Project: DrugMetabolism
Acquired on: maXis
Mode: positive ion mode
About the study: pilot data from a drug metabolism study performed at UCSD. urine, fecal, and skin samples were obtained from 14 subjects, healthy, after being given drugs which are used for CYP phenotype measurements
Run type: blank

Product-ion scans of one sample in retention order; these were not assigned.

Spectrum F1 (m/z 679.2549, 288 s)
strong (>30%): 365.137 337.105
medium (5-30%): 366.143 338.114
weak (<5%): 338.071 507.223 369.299 233.076 582.905 475.560 433.056 263.038 173.095 347.257 365.205 367.977 579.072 591.133

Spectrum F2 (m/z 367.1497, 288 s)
strong (>30%): 365.137
weak (<5%): 175.978 244.113 294.116

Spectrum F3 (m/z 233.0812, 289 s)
strong (>30%): 233.079
medium (5-30%): 207.150 212.012 152.044 167.945 181.040
weak (<5%): 105.028

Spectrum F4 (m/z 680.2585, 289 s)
strong (>30%): 365.135 337.105
medium (5-30%): 366.138
weak (<5%): 365.188 338.111 339.107 310.764 367.131 180.057 258.865 207.098 342.032 554.161

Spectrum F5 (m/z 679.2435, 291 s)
strong (>30%): 365.137 337.105
medium (5-30%): 366.140 338.111
weak (<5%): 337.066 677.454 621.165 314.933 293.026 367.137 171.075 587.040

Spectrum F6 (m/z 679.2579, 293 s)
strong (>30%): 365.137 337.104
medium (5-30%): 366.136 338.105 367.149
weak (<5%): 421.389 619.943 139.071 618.056 203.999 353.203 645.310 339.112 636.112 368.810 591.749 281.094 660.403

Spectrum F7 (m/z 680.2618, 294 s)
strong (>30%): 365.135 337.104
medium (5-30%): 366.138 338.110 367.153
weak (<5%): 365.196 265.012 537.995 339.111 484.034

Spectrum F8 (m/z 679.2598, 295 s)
strong (>30%): 365.136 337.103
medium (5-30%): 366.141 338.113 367.139 337.060
weak (<5%): 362.267 260.244 339.105 502.528 177.041 201.132 339.082 588.961 239.243 304.928 341.269 499.068

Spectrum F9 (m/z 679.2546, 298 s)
strong (>30%): 365.135 337.106
medium (5-30%): 338.109 366.141
weak (<5%): 676.321 367.136 339.113 311.140 476.682 582.948 635.091 295.232 564.708 252.973 676.401 391.092 366.099 465.048

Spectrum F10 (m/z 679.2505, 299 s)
strong (>30%): 365.135 337.104 366.142
medium (5-30%): 338.112 677.482
weak (<5%): 365.058 387.057 339.120 366.732 327.021 367.137 378.355

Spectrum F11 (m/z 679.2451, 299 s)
strong (>30%): 365.134 337.105
medium (5-30%): 366.138 338.111 367.143
weak (<5%): 339.112 337.156 293.090 392.133 311.110 626.063 677.500 183.059 365.067

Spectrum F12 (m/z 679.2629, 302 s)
strong (>30%): 365.135 337.104 366.138
medium (5-30%): 338.108
weak (<5%): 585.078 181.060 578.508 367.158 676.889 250.143 466.131 284.128 465.264 367.352 677.475 351.283 366.234 427.202

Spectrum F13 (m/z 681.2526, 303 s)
strong (>30%): 365.136 337.105
medium (5-30%): 366.137 338.108 339.115
weak (<5%): 367.137 257.998 521.140 648.956

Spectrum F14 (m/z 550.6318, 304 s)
strong (>30%): 550.628
medium (5-30%): 337.101 173.074 477.240 455.184 548.606 298.355 239.243 494.266 530.026 321.994 339.121 445.827 542.632 312.151 142.934 338.119 548.051

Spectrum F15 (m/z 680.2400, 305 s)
strong (>30%): 365.135 337.104
medium (5-30%): 366.140 338.108
weak (<5%): 367.133 229.140 275.078 640.331 339.099 368.119 243.092 368.286 391.088

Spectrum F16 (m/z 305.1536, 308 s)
strong (>30%): 285.023 201.162 303.140 217.191 270.782

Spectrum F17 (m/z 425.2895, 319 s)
strong (>30%): 425.287
medium (5-30%): 365.132 265.253 180.986 326.284 253.102 340.176 185.989 402.092 423.223 181.081 233.179 369.103 198.999 162.124
weak (<5%): 285.175 363.231 191.029

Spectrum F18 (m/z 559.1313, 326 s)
strong (>30%): 559.132
medium (5-30%): 373.097
weak (<5%): 357.068 301.059 372.115 223.056 224.067 226.063 371.102 225.054 209.110 374.098 358.070 375.101 227.044 356.073 431.090 293.028

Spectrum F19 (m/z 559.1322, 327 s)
strong (>30%): 559.132
medium (5-30%): 223.062 373.116 337.114
weak (<5%): 217.109 224.064 356.062 374.099 557.360 267.001 299.075 367.185 375.090 537.299 357.057 173.130 320.821 219.094

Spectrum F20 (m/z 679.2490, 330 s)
strong (>30%): 365.135 337.103
medium (5-30%): 338.107 366.139
weak (<5%): 360.253 311.145 337.059

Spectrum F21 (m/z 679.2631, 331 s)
strong (>30%): 365.136 337.105
medium (5-30%): 366.141 338.105
weak (<5%): 367.147 337.059 351.676 366.097

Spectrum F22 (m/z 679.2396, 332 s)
strong (>30%): 365.136 337.102
medium (5-30%): 366.140 338.109
weak (<5%): 365.073 367.143

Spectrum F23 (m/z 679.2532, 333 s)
strong (>30%): 365.136 337.106
medium (5-30%): 366.137 338.105
weak (<5%): 367.151

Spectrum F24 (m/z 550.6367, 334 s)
strong (>30%): 550.629
medium (5-30%): 337.103
weak (<5%): 339.108 233.069 548.616 548.061 282.278 335.938 380.113 497.222 507.751 548.500 137.010 445.318 298.350 80.942 162.012 235.062

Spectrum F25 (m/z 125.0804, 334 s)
strong (>30%): 115.961 125.083 102.947

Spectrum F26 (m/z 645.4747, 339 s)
strong (>30%): 337.101 137.102 175.132 117.086
medium (5-30%): 108.079 365.141 115.072 166.125 176.134 427.123 233.173 138.108 390.867 157.117 177.142 329.156 133.082 155.097

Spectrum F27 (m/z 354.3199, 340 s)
strong (>30%): 331.307 313.294 354.319
medium (5-30%): 332.304 135.081 113.072 77.000 131.080 349.293 95.008 295.283 107.049 219.866 127.087 333.305 314.300 167.178 352.225

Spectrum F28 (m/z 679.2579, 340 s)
strong (>30%): 365.137 337.104
medium (5-30%): 366.141 338.108
weak (<5%): 367.146 339.111 365.087 433.216 166.125 295.924

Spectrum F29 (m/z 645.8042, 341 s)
strong (>30%): 337.105 117.086
medium (5-30%): 175.130 166.123 643.586 176.130 233.174 108.082 338.101 157.121 159.134 381.087 644.002 641.500 187.032 233.203 410.763 162.892

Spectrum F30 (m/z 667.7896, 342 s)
strong (>30%): 667.791
medium (5-30%): 99.074 653.707 525.369 365.150 664.428 316.980 444.768 643.572 574.383 609.389 662.892 664.474 394.326 334.250 665.953 117.089 177.117
